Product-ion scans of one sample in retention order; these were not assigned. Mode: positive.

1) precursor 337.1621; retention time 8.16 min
mass/charge  int (%)
107.0850  5
109.0643  6
123.0798  6
145.1007  5
157.1001  6
159.1160  6
161.0953  5
171.1154  7
173.0951  5
175.1106  6
189.0897  7
199.1105  7
203.1056  7
213.1261  6
217.0843  5
217.1209  12
227.1061  6
231.1001  7
231.1362  9
241.1208  6
245.1155  9
259.1312  13
263.1245  5
277.1422  11
287.1266  6
305.1371  9
319.1527  6
337.1608  100

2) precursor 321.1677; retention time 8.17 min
mass/charge  int (%)
69.0695  12
107.0850  16
119.0850  15
129.0902  12
133.1004  14
145.1003  14
159.0795  12
159.1160  15
163.0744  12
173.0952  16
173.1315  15
187.1107  19
201.0898  18
201.1262  19
215.1057  17
215.1417  15
229.1209  19
243.0993  15
243.1366  26
247.1305  14
257.1519  15
261.1107  16
261.1469  25
275.1623  17
289.1056  12
289.1414  23
303.1570  25
321.1658  100

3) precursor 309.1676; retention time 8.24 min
mass/charge  int (%)
81.0694  7
95.0850  6
107.0849  9
109.0642  7
119.0849  9
121.1005  7
123.0797  8
133.1004  8
143.0851  6
157.1002  6
161.0951  11
171.1156  6
175.0745  7
175.1107  9
189.0898  12
189.1263  9
203.1056  12
217.0845  8
217.1204  11
231.1006  9
231.1367  14
249.1074  8
249.1462  9
259.1314  6
263.1628  7
277.1419  10
291.1572  10
309.1655  100

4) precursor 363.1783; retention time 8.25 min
mass/charge  int (%)
95.0849  15
107.0850  18
119.0849  15
121.1003  15
161.0956  15
173.0945  17
187.1107  17
197.1311  16
211.1109  16
215.1050  23
225.1260  22
229.1208  22
239.1423  16
243.0993  16
243.1366  23
257.1157  20
257.1519  26
271.1312  22
271.1673  17
285.1468  38
299.1622  24
303.1217  20
303.1573  31
313.1421  18
317.1728  25
331.1520  26
345.1671  28
363.1764  100

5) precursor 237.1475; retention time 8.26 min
mass/charge  int (%)
69.0696  15
79.0538  16
81.0694  18
93.0693  21
95.0850  29
107.0849  33
109.0642  16
109.1006  55
111.0434  29
119.0850  15
121.0642  24
121.1005  28
131.0848  42
133.1005  17
135.0798  22
135.1161  21
149.0953  27
153.0902  15
159.1160  24
163.0743  23
163.1109  29
173.1314  18
177.0900  54
177.1263  100
191.1421  32
205.1212  83
219.1365  31
237.1449  83

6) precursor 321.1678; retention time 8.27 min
mass/charge  int (%)
107.0849  7
109.0642  6
119.0849  7
133.1005  6
145.1005  8
157.1004  7
159.0797  7
159.1160  9
161.0950  6
173.0954  8
187.1108  11
201.0897  10
201.1262  9
215.1058  10
215.1413  8
229.0848  6
229.1210  9
233.1150  7
243.1004  8
243.1365  13
247.1300  7
257.1521  7
261.1108  10
261.1469  13
275.1624  10
289.1414  11
303.1571  11
321.1655  100

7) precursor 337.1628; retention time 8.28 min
mass/charge  int (%)
81.0694  21
95.0849  21
107.0849  24
109.0641  22
119.0848  21
145.1003  23
157.1004  21
159.1159  21
161.0953  23
171.1158  20
175.1108  23
189.0902  23
199.1109  27
203.1052  29
213.1256  21
217.0848  21
217.1208  34
227.1064  22
231.1003  20
231.1366  35
245.1153  31
259.1314  45
277.1416  40
287.1258  27
291.1575  22
305.1360  40
319.1522  27
337.1607  100

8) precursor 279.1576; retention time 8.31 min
mass/charge  int (%)
81.0694  14
95.0850  15
107.0849  17
119.0849  16
121.1004  15
123.0797  15
131.0848  18
133.1005  18
145.1003  22
159.0796  20
159.1160  22
173.0953  19
173.1314  18
177.0898  15
187.0745  15
187.1106  19
191.1056  19
201.0898  16
201.1262  24
205.1209  21
219.0999  29
219.1361  32
233.1522  23
247.0939  15
247.1318  23
251.1626  28
261.1475  28
279.1564  100

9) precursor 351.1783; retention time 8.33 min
mass/charge  int (%)
81.0694  18
107.0850  22
119.0849  20
133.1006  19
145.1004  22
157.1003  21
159.1159  18
171.1159  19
173.0953  19
189.0896  19
203.1055  24
213.1261  22
217.0850  19
217.1207  26
227.1419  20
231.1008  25
231.1367  26
245.1146  23
245.1532  24
255.1359  20
259.1322  26
273.1472  43
291.1214  23
291.1576  23
301.1413  27
319.1517  28
333.1676  25
351.1766  100

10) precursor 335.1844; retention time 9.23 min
mass/charge  int (%)
81.0696  17
93.0695  19
95.0487  16
95.0852  25
105.0695  19
107.0852  22
109.1008  15
111.0801  25
119.0851  19
121.1008  15
139.0750  42
145.1008  19
159.1161  18
171.1009  16
173.1318  15
187.1112  18
215.1063  22
215.1423  18
229.1579  15
243.1376  23
257.1526  32
275.1277  15
275.1630  28
285.1474  20
289.1787  19
303.1575  35
317.1733  22
335.1821  100

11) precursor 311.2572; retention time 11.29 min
mass/charge  int (%)
57.0337  17
57.0700  100
67.0542  43
69.0698  46
71.0490  15
71.0854  20
81.0696  67
83.0852  36
85.0645  26
93.0696  22
95.0852  79
97.1009  30
107.0851  23
109.1009  63
111.1163  14
119.0850  15
121.1007  40
123.1164  34
127.1113  47
135.1163  47
137.1319  17
149.1318  19
161.1320  15
233.2258  18
243.2099  16
261.2204  29
279.2308  90
311.2549  66

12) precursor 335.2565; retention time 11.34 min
mass/charge  int (%)
57.0692  4
67.0533  4
69.0689  5
81.0687  9
83.0843  5
93.0696  5
95.0852  11
97.1006  4
107.0852  6
109.1009  13
119.0850  3
121.1010  8
123.1164  6
133.1007  7
135.1163  10
137.0956  7
137.1323  3
145.1008  4
147.1163  8
149.1318  4
151.1112  4
161.1320  3
163.1112  9
257.2245  4
275.2358  29
285.2206  4
303.2306  100
335.2549  74

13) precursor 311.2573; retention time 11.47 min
mass/charge  int (%)
55.0181  17
55.0544  23
57.0700  39
67.0542  50
69.0698  75
71.0855  23
79.0539  20
81.0696  86
83.0852  71
93.0696  56
95.0852  82
97.1008  30
107.0852  60
109.1009  57
121.1009  89
123.1165  30
135.1163  77
137.1321  27
141.1268  16
149.1322  32
153.1269  44
167.1428  20
233.2257  76
243.2099  25
251.2361  16
261.2209  36
279.2310  82
311.2549  100

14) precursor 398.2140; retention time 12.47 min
mass/charge  int (%)
57.0701  4
58.0652  11
74.0963  3
81.0183  100
81.0697  4
83.0852  4
94.0260  27
95.0102  3
95.0851  4
97.0283  3
97.1009  2
108.0417  9
113.0078  6
122.0575  5
136.0728  7
150.0886  9
164.1044  6
165.1121  10
166.1198  4
180.0989  9
192.0985  4
194.1144  20
210.1091  14
236.1261  5
282.1305  7
282.3151  3
310.3455  15
328.3566  11

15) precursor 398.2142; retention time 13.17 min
mass/charge  int (%)
57.0698  2
58.0652  13
81.0182  100
94.0260  27
95.0101  3
95.0336  3
97.0299  4
108.0417  7
113.0079  5
122.0572  6
136.0729  9
150.0882  9
164.1039  10
165.1124  6
166.1197  4
180.0988  11
192.0983  5
194.1144  21
210.1094  16
236.1255  8
282.1312  8
282.3147  3
310.3455  22
328.3559  16

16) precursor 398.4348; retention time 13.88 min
mass/charge  int (%)
57.0699  3
58.0653  15
74.0961  2
81.0183  100
94.0260  27
108.0417  7
113.0078  5
122.0574  7
136.0732  7
150.0887  11
164.1040  7
165.1120  8
166.1201  2
180.0986  8
192.0993  5
194.1145  19
210.1095  18
236.1251  7
244.2644  2
282.1307  7
282.3148  6
300.3258  3
310.3457  38
311.3548  4
312.3617  2
328.3563  23
338.3766  3
398.4343  76

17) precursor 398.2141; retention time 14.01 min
mass/charge  int (%)
57.0699  4
58.0653  17
71.0853  3
81.0182  100
94.0260  27
108.0416  6
113.0080  5
122.0572  5
136.0730  8
138.0524  2
150.0885  10
164.1040  9
165.1120  7
180.0989  8
192.0990  3
194.1148  19
210.1097  17
236.1250  5
244.2631  4
282.1296  8
282.3146  4
310.3456  35
311.3531  2
312.3607  3
328.3560  23
338.3767  4

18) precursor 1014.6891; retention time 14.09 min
mass/charge  int (%)
81.0182  11
94.0261  2
117.0905  2
150.0884  4
165.1118  6
180.0990  5
194.1145  14
210.1096  3
685.4331  100

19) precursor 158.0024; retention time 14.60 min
mass/charge  int (%)
78.9967  6
97.0073  25
102.0909  3
106.9916  29
125.0021  100
129.9785  3
147.9892  2
148.0179  4

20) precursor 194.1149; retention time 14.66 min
mass/charge  int (%)
58.0652  16
58.9606  4
72.9367  2
82.9329  2
84.9593  1
102.9477  1
107.9594  3
108.9607  10
113.9633  6
117.9970  1
118.9539  1
129.9559  1
131.9738  6
135.0436  37
135.1158  1
141.9699  10
142.9777  3
147.9564  2
147.9666  1
149.0593  3
152.9501  2
155.9741  2
156.9569  2
160.9886  1
170.9136  4
170.9728  16
188.9240  17
194.1163  100

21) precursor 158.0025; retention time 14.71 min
mass/charge  int (%)
78.9967  5
97.0073  26
106.9916  26
125.0021  100
148.0181  5

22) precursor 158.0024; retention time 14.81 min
mass/charge  int (%)
78.9968  5
97.0073  27
106.9916  25
125.0021  100
148.0180  4

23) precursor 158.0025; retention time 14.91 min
mass/charge  int (%)
78.9967  5
97.0073  27
106.9916  25
125.0022  100
148.0180  4

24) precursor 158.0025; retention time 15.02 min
mass/charge  int (%)
78.9967  4
97.0073  25
106.9916  25
125.0022  100
148.0181  3

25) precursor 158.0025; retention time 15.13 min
mass/charge  int (%)
78.9967  5
97.0073  26
106.9916  23
125.0021  100
148.0181  3

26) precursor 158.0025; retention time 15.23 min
mass/charge  int (%)
53.9392  2
78.9967  5
97.0073  28
106.9916  24
125.0021  100
148.0181  3

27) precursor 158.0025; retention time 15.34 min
mass/charge  int (%)
78.9967  5
97.0072  27
106.9915  25
125.0021  100
148.0179  3

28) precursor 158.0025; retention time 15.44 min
mass/charge  int (%)
78.9967  5
97.0073  27
102.0910  2
106.9916  26
125.0021  100
148.0181  3

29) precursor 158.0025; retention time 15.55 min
mass/charge  int (%)
53.9393  3
78.9968  4
97.0073  27
106.9917  25
125.0022  100
148.0184  3

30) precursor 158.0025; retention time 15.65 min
mass/charge  int (%)
53.9393  3
78.9968  5
97.0073  27
102.0910  2
106.9916  24
125.0021  100
129.9781  2
148.0182  3

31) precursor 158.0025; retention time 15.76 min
mass/charge  int (%)
53.9393  3
78.9968  5
97.0073  26
102.0910  3
106.9916  25
125.0021  100
148.0179  3

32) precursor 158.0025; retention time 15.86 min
mass/charge  int (%)
53.9393  3
78.9967  4
97.0073  26
102.0910  2
106.9917  23
125.0022  100
145.9701  2
148.0177  2

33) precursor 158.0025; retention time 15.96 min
mass/charge  int (%)
53.9392  4
78.9968  4
97.0073  26
102.0911  2
106.9916  23
125.0021  100
145.9699  2
148.0179  3

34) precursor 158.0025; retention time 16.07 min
mass/charge  int (%)
53.9392  4
78.9967  5
97.0073  28
102.0911  2
106.9916  24
125.0022  100
148.0175  3

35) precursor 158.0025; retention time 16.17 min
mass/charge  int (%)
53.9392  4
78.9966  4
97.0073  29
102.0909  2
106.9916  24
125.0022  100
129.9788  2
145.9696  3
148.0178  2

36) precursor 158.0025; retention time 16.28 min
mass/charge  int (%)
53.9393  4
78.9967  5
97.0073  25
102.0910  2
106.9916  25
125.0022  100
145.9702  3
148.0184  2

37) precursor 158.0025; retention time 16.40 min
mass/charge  int (%)
53.9392  4
78.9967  4
97.0073  27
106.9915  24
125.0021  100
144.9656  2
148.0183  3

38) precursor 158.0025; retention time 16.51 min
mass/charge  int (%)
53.9393  4
78.9968  5
97.0073  26
102.0912  3
106.9916  24
125.0022  100
145.9699  2
148.0183  3

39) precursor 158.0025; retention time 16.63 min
mass/charge  int (%)
53.9392  5
78.9967  4
97.0073  26
102.0913  2
106.9916  26
125.0021  100
145.9698  2
148.0181  3
151.9598  2

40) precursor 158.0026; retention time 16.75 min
mass/charge  int (%)
53.9393  4
78.9968  5
97.0073  28
102.0912  2
106.9916  25
125.0022  100
145.9701  2
148.0181  3

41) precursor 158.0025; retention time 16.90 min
mass/charge  int (%)
53.9392  4
78.9967  5
97.0073  28
106.9916  25
125.0021  100
145.9696  2
148.0175  2

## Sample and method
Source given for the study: environmental samples
Study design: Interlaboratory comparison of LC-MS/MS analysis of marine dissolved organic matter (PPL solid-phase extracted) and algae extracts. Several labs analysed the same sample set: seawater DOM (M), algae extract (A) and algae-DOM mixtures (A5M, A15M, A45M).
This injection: extract: PPL solid-phase extraction; material: algae extract 5% in marine DOM; method: laboratory 16
Project: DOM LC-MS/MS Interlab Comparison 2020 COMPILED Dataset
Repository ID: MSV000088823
